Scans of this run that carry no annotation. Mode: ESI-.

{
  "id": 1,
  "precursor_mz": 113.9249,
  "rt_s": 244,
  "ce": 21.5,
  "peak_mz": [113.9249, 68.9943, 69.9976, 97.9298],
  "ab": [100, 16, 14, 12]
}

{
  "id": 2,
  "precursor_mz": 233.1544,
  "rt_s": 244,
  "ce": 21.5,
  "peak_mz": [233.1543, 83.0486, 163.0321],
  "ab": [100, 1, 1]
}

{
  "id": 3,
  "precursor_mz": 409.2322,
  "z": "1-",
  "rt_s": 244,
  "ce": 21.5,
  "peak_mz": [163.0325, 409.2322],
  "ab": [100, 4]
}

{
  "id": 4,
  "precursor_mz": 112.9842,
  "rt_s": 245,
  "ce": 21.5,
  "peak_mz": [68.9942, 112.9842],
  "ab": [100, 10]
}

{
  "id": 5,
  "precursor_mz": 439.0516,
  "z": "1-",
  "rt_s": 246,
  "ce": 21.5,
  "peak_mz": [325.0590, 112.9842, 68.9941, 163.0330, 162.0249],
  "ab": [100, 74, 6, 5, 3]
}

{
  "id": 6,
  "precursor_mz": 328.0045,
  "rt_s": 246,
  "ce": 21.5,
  "peak_mz": [165.9781, 328.0044, 70.0333, 162.0244, 99.9246, 164.0361, 163.0319, 164.0209],
  "ab": [100, 27, 15, 9, 5, 2, 2, 2]
}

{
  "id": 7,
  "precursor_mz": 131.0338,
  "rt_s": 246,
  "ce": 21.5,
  "peak_mz": [113.9248, 99.9244, 87.0439, 98.9378, 85.0643, 131.0336, 88.0593],
  "ab": [100, 36, 14, 8, 7, 6, 3]
}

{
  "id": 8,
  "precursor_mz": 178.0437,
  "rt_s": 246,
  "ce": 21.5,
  "peak_mz": [178.0434, 162.0247, 134.8737, 134.9867, 146.0470, 150.9534, 118.9913],
  "ab": [100, 58, 12, 10, 8, 4, 3]
}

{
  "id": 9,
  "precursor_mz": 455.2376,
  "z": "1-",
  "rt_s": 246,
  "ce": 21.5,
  "peak_mz": [163.0326, 409.2324, 185.1331, 84.9868],
  "ab": [100, 25, 7, 7]
}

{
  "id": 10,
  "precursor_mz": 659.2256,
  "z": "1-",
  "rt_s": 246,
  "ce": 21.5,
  "peak_mz": [158.9745, 115.9194, 100.9322, 163.0326, 112.9842, 165.9783, 405.2995, 381.9710],
  "ab": [100, 43, 16, 14, 5, 5, 5, 4]
}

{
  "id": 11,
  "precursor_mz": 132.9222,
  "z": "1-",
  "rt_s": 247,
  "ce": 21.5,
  "peak_mz": [115.9194, 132.9221, 100.9322, 116.9196],
  "ab": [100, 19, 10, 3]
}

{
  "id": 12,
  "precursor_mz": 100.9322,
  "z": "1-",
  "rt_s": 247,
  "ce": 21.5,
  "peak_mz": [100.9321, 99.9243, 100.9247, 100.9630, 100.8980],
  "ab": [100, 24, 21, 1, 1]
}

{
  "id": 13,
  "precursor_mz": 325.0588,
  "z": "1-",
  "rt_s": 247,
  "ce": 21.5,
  "peak_mz": [325.0588, 162.0247, 163.0325, 161.0168, 293.0864],
  "ab": [100, 28, 15, 1, 1]
}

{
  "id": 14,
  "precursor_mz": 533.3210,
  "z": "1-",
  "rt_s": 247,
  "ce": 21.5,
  "peak_mz": [163.0325, 69.0609, 533.3227, 165.0287, 69.0652],
  "ab": [100, 7, 4, 3, 3]
}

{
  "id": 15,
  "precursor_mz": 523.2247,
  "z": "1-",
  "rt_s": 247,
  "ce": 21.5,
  "peak_mz": [112.9842, 68.9943, 163.0323],
  "ab": [100, 12, 2]
}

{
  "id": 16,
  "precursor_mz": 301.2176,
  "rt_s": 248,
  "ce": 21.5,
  "peak_mz": [301.2174, 199.8504, 163.0323, 215.8441, 198.8637, 144.9238, 153.1817],
  "ab": [100, 5, 2, 2, 2, 2, 2]
}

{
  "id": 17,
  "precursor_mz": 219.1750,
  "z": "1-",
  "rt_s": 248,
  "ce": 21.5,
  "peak_mz": [219.1750, 70.9461],
  "ab": [100, 1]
}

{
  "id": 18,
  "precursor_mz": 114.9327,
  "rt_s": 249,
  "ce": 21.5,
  "peak_mz": [114.9328, 99.9244, 97.9300, 68.9943, 69.1009],
  "ab": [100, 87, 9, 6, 3]
}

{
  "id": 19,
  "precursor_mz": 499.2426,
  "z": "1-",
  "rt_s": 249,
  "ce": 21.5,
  "peak_mz": [499.2426, 163.0326, 323.1221, 163.1122],
  "ab": [100, 12, 3, 1]
}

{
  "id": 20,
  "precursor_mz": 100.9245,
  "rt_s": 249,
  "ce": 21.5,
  "peak_mz": [100.9322, 99.9243, 100.9247, 100.8988],
  "ab": [100, 28, 25, 1]
}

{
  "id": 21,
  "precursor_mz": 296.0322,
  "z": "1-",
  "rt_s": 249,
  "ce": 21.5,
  "peak_mz": [296.0322, 277.2166, 253.1776, 274.9067, 238.9504],
  "ab": [100, 2, 1, 1, 1]
}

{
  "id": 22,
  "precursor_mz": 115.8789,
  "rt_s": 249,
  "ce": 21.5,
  "peak_mz": [99.9244, 69.5482],
  "ab": [100, 22]
}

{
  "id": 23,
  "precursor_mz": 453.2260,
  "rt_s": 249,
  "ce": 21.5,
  "peak_mz": [112.9842, 68.9941, 163.0325, 339.0369, 339.2354, 226.8057, 260.0913, 428.8918, 152.1264, 115.9192],
  "ab": [100, 9, 8, 4, 4, 3, 3, 3, 3, 3]
}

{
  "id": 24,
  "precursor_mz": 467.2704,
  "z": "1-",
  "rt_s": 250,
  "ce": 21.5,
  "peak_mz": [467.2704, 146.0474, 51.9200, 163.0332, 99.9238],
  "ab": [100, 12, 6, 2, 1]
}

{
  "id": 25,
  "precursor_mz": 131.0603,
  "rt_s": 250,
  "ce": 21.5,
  "peak_mz": [131.0603, 113.9250, 68.9832, 99.9243, 87.0437, 85.0643, 98.9375, 59.0121, 74.0274],
  "ab": [100, 59, 40, 19, 9, 3, 3, 2, 2]
}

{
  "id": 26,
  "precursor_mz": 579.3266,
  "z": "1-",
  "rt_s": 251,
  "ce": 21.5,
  "peak_mz": [163.0325, 533.3217, 165.0285, 370.7566, 270.7802, 372.3205, 216.2659, 160.0039, 311.3154, 322.3037],
  "ab": [100, 8, 5, 4, 4, 4, 4, 4, 4, 4]
}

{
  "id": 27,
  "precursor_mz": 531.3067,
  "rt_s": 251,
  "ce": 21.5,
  "peak_mz": [163.0326, 531.3119, 59.0357],
  "ab": [100, 50, 2]
}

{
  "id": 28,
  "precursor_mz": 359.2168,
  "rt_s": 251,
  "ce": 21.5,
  "peak_mz": [359.2162, 163.0324, 331.2220, 70.8960, 162.0246, 147.0554, 199.8497, 147.9091, 339.9653, 318.9026],
  "ab": [100, 47, 20, 16, 6, 5, 5, 3, 3, 3]
}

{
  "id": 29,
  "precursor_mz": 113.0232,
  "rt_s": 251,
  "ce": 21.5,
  "peak_mz": [68.9942],
  "ab": [100]
}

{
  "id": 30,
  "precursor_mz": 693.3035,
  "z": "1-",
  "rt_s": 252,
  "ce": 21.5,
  "peak_mz": [158.9745, 115.9193, 100.9322, 163.0325, 112.9843],
  "ab": [100, 48, 20, 3, 2]
}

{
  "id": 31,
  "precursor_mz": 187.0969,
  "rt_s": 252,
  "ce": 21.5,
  "peak_mz": [187.0970, 125.0960, 159.8931, 158.8922, 113.9252, 143.8979, 99.9243, 115.9197, 169.0867, 126.0992],
  "ab": [100, 45, 13, 10, 7, 7, 6, 5, 4, 3]
}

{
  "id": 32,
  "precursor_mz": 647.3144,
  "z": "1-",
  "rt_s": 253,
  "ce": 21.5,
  "peak_mz": [112.9842, 68.9943, 71.0900, 163.0327],
  "ab": [100, 14, 7, 3]
}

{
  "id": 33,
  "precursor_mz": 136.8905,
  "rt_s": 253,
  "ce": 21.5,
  "peak_mz": [136.8905, 93.0331, 71.1607, 71.1641, 71.1554, 80.6165, 67.1451, 70.4125],
  "ab": [100, 45, 6, 4, 3, 2, 2, 2]
}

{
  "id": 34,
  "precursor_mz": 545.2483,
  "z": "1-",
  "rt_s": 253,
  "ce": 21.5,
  "peak_mz": [499.2426, 163.0326],
  "ab": [100, 11]
}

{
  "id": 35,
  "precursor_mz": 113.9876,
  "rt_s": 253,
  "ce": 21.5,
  "peak_mz": [68.9942, 97.9299, 69.9976, 69.8999, 113.9876, 69.8956],
  "ab": [100, 83, 83, 20, 20, 19]
}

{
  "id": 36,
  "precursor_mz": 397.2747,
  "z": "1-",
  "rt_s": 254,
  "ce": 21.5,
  "peak_mz": [397.2747, 163.0326, 163.1123, 337.2165, 221.1539, 308.8413, 173.0520, 305.2148],
  "ab": [100, 20, 1, 1, 1, 1, 1, 1]
}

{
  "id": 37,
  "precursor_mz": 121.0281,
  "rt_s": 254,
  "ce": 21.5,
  "peak_mz": [121.0282, 94.0282, 54.9042],
  "ab": [100, 3, 3]
}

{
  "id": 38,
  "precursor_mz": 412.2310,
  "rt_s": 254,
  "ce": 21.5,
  "peak_mz": [165.0282, 166.0322, 164.0359, 163.0326, 412.2318, 197.8703, 66.0403, 315.8338],
  "ab": [100, 43, 22, 18, 4, 2, 2, 2]
}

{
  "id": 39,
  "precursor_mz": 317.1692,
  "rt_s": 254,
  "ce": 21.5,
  "peak_mz": [317.1698, 219.0592, 163.0323, 275.1227, 289.1755, 70.8845, 147.0552, 162.0255, 70.8888, 308.7032],
  "ab": [100, 69, 64, 59, 25, 22, 10, 10, 8, 5]
}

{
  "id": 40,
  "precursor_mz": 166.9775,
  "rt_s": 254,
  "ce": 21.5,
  "peak_mz": [166.9814, 57.9745, 135.0097],
  "ab": [100, 1, 1]
}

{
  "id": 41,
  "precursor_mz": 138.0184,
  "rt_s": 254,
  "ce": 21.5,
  "peak_mz": [138.0184, 108.0203, 94.0368, 111.0078],
  "ab": [100, 13, 4, 3]
}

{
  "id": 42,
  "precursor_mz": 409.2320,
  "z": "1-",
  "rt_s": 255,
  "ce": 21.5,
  "peak_mz": [163.0325, 409.2318],
  "ab": [100, 3]
}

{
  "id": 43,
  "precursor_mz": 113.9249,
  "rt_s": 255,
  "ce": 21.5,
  "peak_mz": [113.9249, 68.9943, 69.9976, 97.9299],
  "ab": [100, 15, 14, 12]
}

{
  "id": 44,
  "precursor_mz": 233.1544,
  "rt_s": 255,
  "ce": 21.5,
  "peak_mz": [233.1544, 83.0486, 163.0325, 187.1320],
  "ab": [100, 1, 1, 1]
}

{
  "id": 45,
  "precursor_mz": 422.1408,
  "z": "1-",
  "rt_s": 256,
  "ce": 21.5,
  "peak_mz": [377.1425, 68.9463, 99.9244, 115.9194, 144.9224, 100.9324, 68.9421, 163.0324, 116.9280, 391.1207],
  "ab": [100, 94, 76, 51, 45, 22, 22, 9, 7, 5]
}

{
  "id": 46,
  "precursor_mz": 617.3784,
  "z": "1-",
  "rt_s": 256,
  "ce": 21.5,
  "peak_mz": [163.0325, 617.3796],
  "ab": [100, 7]
}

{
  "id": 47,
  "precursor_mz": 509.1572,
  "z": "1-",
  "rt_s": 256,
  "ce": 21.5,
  "peak_mz": [246.9638, 115.9194, 100.9321, 163.0320, 262.9580, 246.9897, 491.1508, 166.8817, 383.2939, 112.0984],
  "ab": [100, 27, 9, 6, 6, 4, 3, 3, 2, 2]
}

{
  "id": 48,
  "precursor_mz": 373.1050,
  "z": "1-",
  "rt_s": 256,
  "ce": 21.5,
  "peak_mz": [163.0325, 209.0637, 373.1038, 313.2221, 345.2373, 147.0548, 115.9193, 357.0130, 286.8251, 55.0241],
  "ab": [100, 85, 41, 8, 8, 5, 5, 5, 4, 4]
}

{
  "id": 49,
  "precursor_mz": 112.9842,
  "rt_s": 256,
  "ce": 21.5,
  "peak_mz": [68.9943, 112.9842],
  "ab": [100, 10]
}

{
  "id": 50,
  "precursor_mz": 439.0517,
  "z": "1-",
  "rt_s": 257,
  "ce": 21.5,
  "peak_mz": [325.0588, 112.9842, 68.9942, 162.0251, 163.0327, 219.2800],
  "ab": [100, 71, 6, 5, 4, 4]
}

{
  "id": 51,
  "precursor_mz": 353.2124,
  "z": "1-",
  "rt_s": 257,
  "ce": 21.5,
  "peak_mz": [353.2123, 69.6410, 69.6453, 97.2678, 61.8212, 196.5634, 143.4572, 91.0706],
  "ab": [100, 11, 4, 2, 1, 1, 1, 1]
}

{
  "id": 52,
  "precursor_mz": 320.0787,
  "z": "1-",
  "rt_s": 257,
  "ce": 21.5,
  "peak_mz": [222.0049, 278.0681, 320.0785, 179.9937, 134.0058, 275.7865, 278.0973, 244.8158, 89.0048, 294.8849],
  "ab": [100, 67, 64, 41, 10, 9, 7, 6, 6, 4]
}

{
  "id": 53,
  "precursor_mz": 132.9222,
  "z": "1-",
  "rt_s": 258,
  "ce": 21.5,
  "peak_mz": [115.9194, 132.9222, 100.9322, 116.9195],
  "ab": [100, 19, 8, 4]
}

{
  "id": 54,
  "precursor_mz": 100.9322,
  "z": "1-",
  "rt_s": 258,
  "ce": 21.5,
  "peak_mz": [100.9322, 99.9243, 100.9247, 100.9663],
  "ab": [100, 23, 21, 1]
}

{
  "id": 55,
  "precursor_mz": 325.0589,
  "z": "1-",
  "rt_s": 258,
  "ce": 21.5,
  "peak_mz": [325.0589, 162.0247, 163.0325, 69.0459, 161.0173],
  "ab": [100, 31, 15, 3, 1]
}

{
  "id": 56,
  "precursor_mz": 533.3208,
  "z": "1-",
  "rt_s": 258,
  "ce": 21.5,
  "peak_mz": [163.0325, 533.3209],
  "ab": [100, 2]
}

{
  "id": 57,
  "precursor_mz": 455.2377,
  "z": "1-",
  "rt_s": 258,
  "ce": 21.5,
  "peak_mz": [163.0325, 409.2322, 112.9849, 115.9194],
  "ab": [100, 22, 4, 3]
}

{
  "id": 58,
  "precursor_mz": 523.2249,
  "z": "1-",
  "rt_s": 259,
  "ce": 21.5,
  "peak_mz": [112.9842, 68.9942],
  "ab": [100, 11]
}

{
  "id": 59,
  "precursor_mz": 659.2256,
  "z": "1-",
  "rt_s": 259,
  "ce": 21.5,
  "peak_mz": [158.9745, 115.9193, 100.9322, 163.0321, 158.8660],
  "ab": [100, 50, 21, 8, 2]
}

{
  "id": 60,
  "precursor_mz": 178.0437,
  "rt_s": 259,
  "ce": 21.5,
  "peak_mz": [178.0435, 162.0246, 134.8739, 146.0472, 134.9865, 150.9534, 162.8878, 161.8882, 161.9136, 145.0396],
  "ab": [100, 53, 11, 10, 7, 5, 3, 3, 3, 3]
}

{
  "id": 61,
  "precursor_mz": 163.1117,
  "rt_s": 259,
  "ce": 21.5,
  "peak_mz": [118.9228, 163.1112, 118.9910, 119.0488, 116.9273, 101.9229, 142.9236, 134.8936, 124.8553, 57.9744],
  "ab": [100, 76, 62, 46, 37, 21, 20, 18, 15, 14]
}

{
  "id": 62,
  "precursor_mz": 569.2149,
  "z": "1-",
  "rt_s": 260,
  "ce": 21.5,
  "peak_mz": [158.9744, 115.9193, 100.9321, 163.0326, 69.1021],
  "ab": [100, 55, 19, 8, 6]
}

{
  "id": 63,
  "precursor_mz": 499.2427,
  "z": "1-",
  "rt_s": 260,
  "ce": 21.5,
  "peak_mz": [499.2426, 163.0325, 69.0970, 323.1225, 163.1114],
  "ab": [100, 13, 4, 3, 1]
}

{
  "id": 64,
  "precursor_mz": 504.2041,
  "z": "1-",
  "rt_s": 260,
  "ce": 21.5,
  "peak_mz": [165.9781],
  "ab": [100]
}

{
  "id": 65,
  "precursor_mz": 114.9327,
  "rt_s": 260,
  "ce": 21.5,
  "peak_mz": [99.9243, 114.9327, 97.9297, 68.9943],
  "ab": [100, 92, 10, 7]
}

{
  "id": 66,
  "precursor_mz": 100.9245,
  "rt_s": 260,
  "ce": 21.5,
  "peak_mz": [100.9321, 99.9243, 100.9246, 100.8988],
  "ab": [100, 31, 25, 1]
}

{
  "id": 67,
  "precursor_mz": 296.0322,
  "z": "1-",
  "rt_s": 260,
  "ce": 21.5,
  "peak_mz": [296.0322, 277.2170, 171.1023, 84.9086, 87.8799],
  "ab": [100, 1, 1, 1, 1]
}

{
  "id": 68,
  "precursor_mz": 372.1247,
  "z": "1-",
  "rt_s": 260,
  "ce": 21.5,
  "peak_mz": [327.1272, 99.9243, 144.9224, 115.9193, 100.9321, 163.0322, 116.9274, 164.0352, 230.0082, 265.8343],
  "ab": [100, 64, 47, 42, 19, 5, 5, 2, 2, 2]
}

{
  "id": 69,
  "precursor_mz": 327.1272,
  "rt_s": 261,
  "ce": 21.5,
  "peak_mz": [327.1267, 162.0247, 116.9272, 164.0202, 163.0325, 165.0282, 283.1375, 165.9781, 99.9247, 115.9191],
  "ab": [100, 12, 11, 9, 7, 4, 2, 2, 1, 1]
}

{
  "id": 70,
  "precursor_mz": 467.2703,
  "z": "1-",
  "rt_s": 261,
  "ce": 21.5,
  "peak_mz": [467.2703, 146.0474, 51.9199, 51.9172],
  "ab": [100, 10, 6, 1]
}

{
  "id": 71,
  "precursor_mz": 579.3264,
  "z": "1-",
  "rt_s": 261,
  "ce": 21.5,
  "peak_mz": [163.0326, 533.3228, 394.7980],
  "ab": [100, 9, 2]
}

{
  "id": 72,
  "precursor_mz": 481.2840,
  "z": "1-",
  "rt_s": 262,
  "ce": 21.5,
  "peak_mz": [481.2838, 283.2643, 163.0329, 197.0124, 466.9365, 147.1953, 209.8803],
  "ab": [100, 5, 2, 1, 1, 1, 1]
}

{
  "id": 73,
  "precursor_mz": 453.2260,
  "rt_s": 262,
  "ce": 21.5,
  "peak_mz": [112.9842, 68.9942, 163.0322, 115.9196],
  "ab": [100, 9, 7, 6]
}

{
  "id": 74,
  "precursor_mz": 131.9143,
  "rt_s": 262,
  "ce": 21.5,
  "peak_mz": [115.9194, 100.9322, 99.9244],
  "ab": [100, 6, 6]
}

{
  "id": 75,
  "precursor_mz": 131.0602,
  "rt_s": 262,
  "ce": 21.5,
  "peak_mz": [131.0603, 113.9249, 99.9244, 87.0440, 98.9380, 85.0644, 59.0124],
  "ab": [100, 54, 16, 9, 4, 2, 2]
}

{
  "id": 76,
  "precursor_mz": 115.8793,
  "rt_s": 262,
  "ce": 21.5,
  "peak_mz": [99.9243, 69.7631, 115.8793],
  "ab": [100, 28, 8]
}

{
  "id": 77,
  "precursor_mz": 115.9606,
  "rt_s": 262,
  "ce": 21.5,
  "peak_mz": [99.9244, 115.9570],
  "ab": [100, 5]
}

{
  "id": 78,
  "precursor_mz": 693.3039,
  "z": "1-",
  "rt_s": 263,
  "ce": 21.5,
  "peak_mz": [158.9745, 115.9194, 100.9322],
  "ab": [100, 47, 21]
}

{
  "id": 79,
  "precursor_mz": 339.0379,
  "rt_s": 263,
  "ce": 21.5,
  "peak_mz": [163.1114, 339.0369],
  "ab": [100, 20]
}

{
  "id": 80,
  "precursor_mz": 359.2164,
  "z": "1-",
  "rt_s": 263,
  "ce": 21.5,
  "peak_mz": [359.2163, 163.0325, 68.9839, 331.2216, 68.9797, 147.0551, 199.8496, 162.0248, 141.0911, 106.0241],
  "ab": [100, 40, 36, 20, 9, 6, 4, 3, 2, 2]
}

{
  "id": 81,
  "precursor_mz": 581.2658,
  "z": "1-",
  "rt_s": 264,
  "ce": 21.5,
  "peak_mz": [112.9842, 68.9941, 163.0327, 158.9746, 451.7035, 409.8517, 468.0015, 317.3454, 223.2664, 115.9185],
  "ab": [100, 14, 13, 4, 3, 3, 3, 3, 3, 3]
}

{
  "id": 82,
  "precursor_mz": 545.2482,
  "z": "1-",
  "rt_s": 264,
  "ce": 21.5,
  "peak_mz": [499.2427, 163.0325, 69.9000, 323.1226],
  "ab": [100, 11, 5, 2]
}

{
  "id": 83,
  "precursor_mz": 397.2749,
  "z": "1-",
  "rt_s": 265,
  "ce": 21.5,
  "peak_mz": [397.2749, 163.0325, 68.9239, 68.9197, 337.2186, 163.1120, 390.4802, 382.1277],
  "ab": [100, 16, 12, 2, 1, 1, 1, 1]
}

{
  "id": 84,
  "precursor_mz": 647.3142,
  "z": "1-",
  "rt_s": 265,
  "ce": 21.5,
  "peak_mz": [112.9842, 68.9943],
  "ab": [100, 13]
}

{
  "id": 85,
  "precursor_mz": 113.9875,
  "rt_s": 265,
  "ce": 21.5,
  "peak_mz": [68.9943, 69.9976, 97.9299, 113.9876, 70.9570],
  "ab": [100, 83, 65, 14, 3]
}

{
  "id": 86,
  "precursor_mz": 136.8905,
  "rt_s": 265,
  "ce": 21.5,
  "peak_mz": [136.8905, 93.0331, 71.1331, 64.5120, 85.1474, 105.3349, 51.5814, 54.6616, 90.7644],
  "ab": [100, 35, 10, 2, 2, 2, 2, 2, 2]
}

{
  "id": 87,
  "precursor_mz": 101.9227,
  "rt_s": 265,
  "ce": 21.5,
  "peak_mz": [99.9244, 101.9227],
  "ab": [100, 43]
}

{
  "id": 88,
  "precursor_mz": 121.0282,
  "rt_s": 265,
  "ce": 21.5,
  "peak_mz": [121.0281, 94.0284],
  "ab": [100, 4]
}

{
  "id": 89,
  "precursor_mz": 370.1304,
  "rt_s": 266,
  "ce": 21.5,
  "peak_mz": [370.1305, 325.1327, 97.9296, 113.9245, 313.0597, 99.9241, 142.9276, 124.1465, 56.0730, 68.9850],
  "ab": [100, 13, 7, 6, 5, 4, 3, 2, 2, 2]
}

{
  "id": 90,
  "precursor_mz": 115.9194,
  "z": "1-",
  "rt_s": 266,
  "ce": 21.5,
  "peak_mz": [115.9193, 99.9244],
  "ab": [100, 11]
}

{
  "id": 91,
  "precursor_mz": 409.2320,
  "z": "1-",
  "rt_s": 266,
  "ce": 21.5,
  "peak_mz": [163.0325, 409.2319],
  "ab": [100, 3]
}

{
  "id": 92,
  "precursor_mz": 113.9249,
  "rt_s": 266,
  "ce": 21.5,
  "peak_mz": [113.9249, 68.9943, 69.9976, 97.9299, 108.9498],
  "ab": [100, 15, 13, 11, 1]
}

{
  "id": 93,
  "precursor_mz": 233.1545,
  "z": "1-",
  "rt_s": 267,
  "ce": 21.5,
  "peak_mz": [233.1543, 83.0487, 163.0330, 205.0429, 80.9865, 140.1364],
  "ab": [100, 1, 1, 1, 1, 1]
}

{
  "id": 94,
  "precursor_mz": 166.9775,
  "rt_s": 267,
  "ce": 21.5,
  "peak_mz": [166.9814, 70.4922],
  "ab": [100, 3]
}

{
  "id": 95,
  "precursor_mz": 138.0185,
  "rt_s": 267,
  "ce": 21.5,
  "peak_mz": [138.0184, 108.0201, 94.0364],
  "ab": [100, 9, 4]
}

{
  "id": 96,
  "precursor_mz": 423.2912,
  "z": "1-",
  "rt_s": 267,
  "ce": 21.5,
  "peak_mz": [423.2908, 71.0901, 163.0325, 71.0862, 378.1461, 190.8728, 79.0149, 222.7513, 240.9388, 70.0768],
  "ab": [100, 6, 5, 3, 3, 2, 2, 2, 2, 2]
}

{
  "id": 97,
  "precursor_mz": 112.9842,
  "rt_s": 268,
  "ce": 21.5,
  "peak_mz": [68.9943, 112.9842],
  "ab": [100, 9]
}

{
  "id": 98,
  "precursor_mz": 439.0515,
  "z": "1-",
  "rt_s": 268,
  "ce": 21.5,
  "peak_mz": [325.0589, 112.9843, 68.9941, 163.0323, 162.0252, 325.0978, 283.0061],
  "ab": [100, 72, 6, 5, 5, 4, 2]
}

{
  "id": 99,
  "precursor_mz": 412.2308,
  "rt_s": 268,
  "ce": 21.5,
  "peak_mz": [165.0282, 166.0320, 164.0361, 163.0326, 112.9842],
  "ab": [100, 42, 21, 16, 3]
}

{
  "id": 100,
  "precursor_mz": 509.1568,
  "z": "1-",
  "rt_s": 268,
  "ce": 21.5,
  "peak_mz": [246.9637, 115.9194, 100.9320, 262.9585, 163.0325, 246.9897],
  "ab": [100, 26, 8, 4, 4, 4]
}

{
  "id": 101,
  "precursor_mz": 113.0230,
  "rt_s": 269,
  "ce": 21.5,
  "peak_mz": [68.9943],
  "ab": [100]
}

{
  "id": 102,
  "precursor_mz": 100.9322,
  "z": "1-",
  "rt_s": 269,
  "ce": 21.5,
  "peak_mz": [100.9322, 99.9244, 100.9247, 100.9651, 100.8963, 100.9024],
  "ab": [100, 23, 20, 1, 1, 1]
}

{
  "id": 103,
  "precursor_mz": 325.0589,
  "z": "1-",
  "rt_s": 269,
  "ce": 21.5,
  "peak_mz": [325.0589, 162.0247, 163.0325, 69.0484, 69.0441, 161.0170],
  "ab": [100, 30, 15, 2, 1, 1]
}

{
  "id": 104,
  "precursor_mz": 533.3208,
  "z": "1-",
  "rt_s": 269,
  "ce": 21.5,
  "peak_mz": [163.0325, 533.3215],
  "ab": [100, 2]
}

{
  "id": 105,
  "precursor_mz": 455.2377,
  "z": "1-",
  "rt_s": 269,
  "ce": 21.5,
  "peak_mz": [163.0325, 409.2320],
  "ab": [100, 27]
}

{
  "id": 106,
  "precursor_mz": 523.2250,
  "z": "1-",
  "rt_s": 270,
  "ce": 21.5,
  "peak_mz": [112.9843, 68.9943],
  "ab": [100, 12]
}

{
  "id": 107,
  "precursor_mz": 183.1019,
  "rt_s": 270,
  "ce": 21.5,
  "peak_mz": [139.1116, 112.9843, 183.1023, 138.8687, 116.9273, 68.9939, 137.8915, 111.0796, 151.0039, 81.0324],
  "ab": [100, 81, 29, 25, 16, 11, 8, 7, 6, 6]
}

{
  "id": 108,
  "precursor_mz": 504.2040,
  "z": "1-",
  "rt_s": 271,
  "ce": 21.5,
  "peak_mz": [165.9781, 68.9973],
  "ab": [100, 8]
}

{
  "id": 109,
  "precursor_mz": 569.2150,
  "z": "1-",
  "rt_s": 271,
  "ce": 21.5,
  "peak_mz": [158.9745, 115.9194, 100.9322, 69.1030, 163.0327, 509.3426],
  "ab": [100, 50, 20, 8, 6, 5]
}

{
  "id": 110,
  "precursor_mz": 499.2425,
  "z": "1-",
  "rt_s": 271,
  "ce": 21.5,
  "peak_mz": [499.2426, 163.0325, 323.1225, 163.1121],
  "ab": [100, 13, 3, 1]
}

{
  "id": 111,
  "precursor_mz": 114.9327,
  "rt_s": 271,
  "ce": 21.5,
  "peak_mz": [99.9244, 114.9328, 97.9298, 68.9941],
  "ab": [100, 95, 12, 8]
}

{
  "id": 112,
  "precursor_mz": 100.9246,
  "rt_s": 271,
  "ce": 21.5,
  "peak_mz": [100.9322, 99.9243, 100.9247, 100.9643, 100.8978],
  "ab": [100, 28, 23, 1, 1]
}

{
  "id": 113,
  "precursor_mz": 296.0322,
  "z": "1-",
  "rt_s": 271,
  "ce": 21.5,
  "peak_mz": [296.0322, 277.2169, 218.9983, 171.1017, 264.0632, 219.0168, 230.1115, 52.0012, 79.9197],
  "ab": [100, 2, 1, 1, 1, 1, 1, 1, 1]
}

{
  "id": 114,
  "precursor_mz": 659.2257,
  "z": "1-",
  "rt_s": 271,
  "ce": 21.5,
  "peak_mz": [158.9745, 115.9194, 100.9321, 163.0324, 112.9843, 165.9776],
  "ab": [100, 48, 18, 5, 3, 2]
}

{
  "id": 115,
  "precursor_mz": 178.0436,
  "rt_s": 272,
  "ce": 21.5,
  "peak_mz": [178.0434, 162.0247, 146.0476, 134.8737, 134.9866, 150.9528, 145.0393, 116.9192, 161.8884, 72.8901],
  "ab": [100, 52, 11, 10, 7, 5, 3, 3, 2, 2]
}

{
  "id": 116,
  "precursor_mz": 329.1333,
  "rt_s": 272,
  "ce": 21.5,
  "peak_mz": [163.0325, 329.1304, 99.9245, 100.9246, 165.9783, 166.9820, 165.0273, 164.0203, 266.0808],
  "ab": [100, 50, 22, 17, 13, 10, 2, 2, 2]
}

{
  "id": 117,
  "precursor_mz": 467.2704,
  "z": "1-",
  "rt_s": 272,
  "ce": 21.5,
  "peak_mz": [467.2704, 146.0474, 51.9200, 51.9173],
  "ab": [100, 12, 6, 1]
}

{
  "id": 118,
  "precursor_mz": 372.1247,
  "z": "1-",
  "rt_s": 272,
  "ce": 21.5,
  "peak_mz": [327.1272, 99.9243, 144.9223, 115.9194, 68.9848, 100.9323, 116.9271, 372.1283, 163.0323],
  "ab": [100, 60, 39, 39, 29, 16, 5, 4, 4]
}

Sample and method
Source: Solanum lycopersicum
MS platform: Thermo Q Exactive Plus Orbitrap
Study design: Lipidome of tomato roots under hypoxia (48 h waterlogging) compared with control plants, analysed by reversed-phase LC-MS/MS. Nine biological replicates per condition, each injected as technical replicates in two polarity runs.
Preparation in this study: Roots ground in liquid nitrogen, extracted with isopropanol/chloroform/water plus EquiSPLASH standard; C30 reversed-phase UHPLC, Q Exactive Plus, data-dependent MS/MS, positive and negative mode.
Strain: Moneymaker
Extract: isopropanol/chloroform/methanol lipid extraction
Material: roots
Method: C30 reversed phase, negative mode
Treatment: control (no waterlogging)
Study: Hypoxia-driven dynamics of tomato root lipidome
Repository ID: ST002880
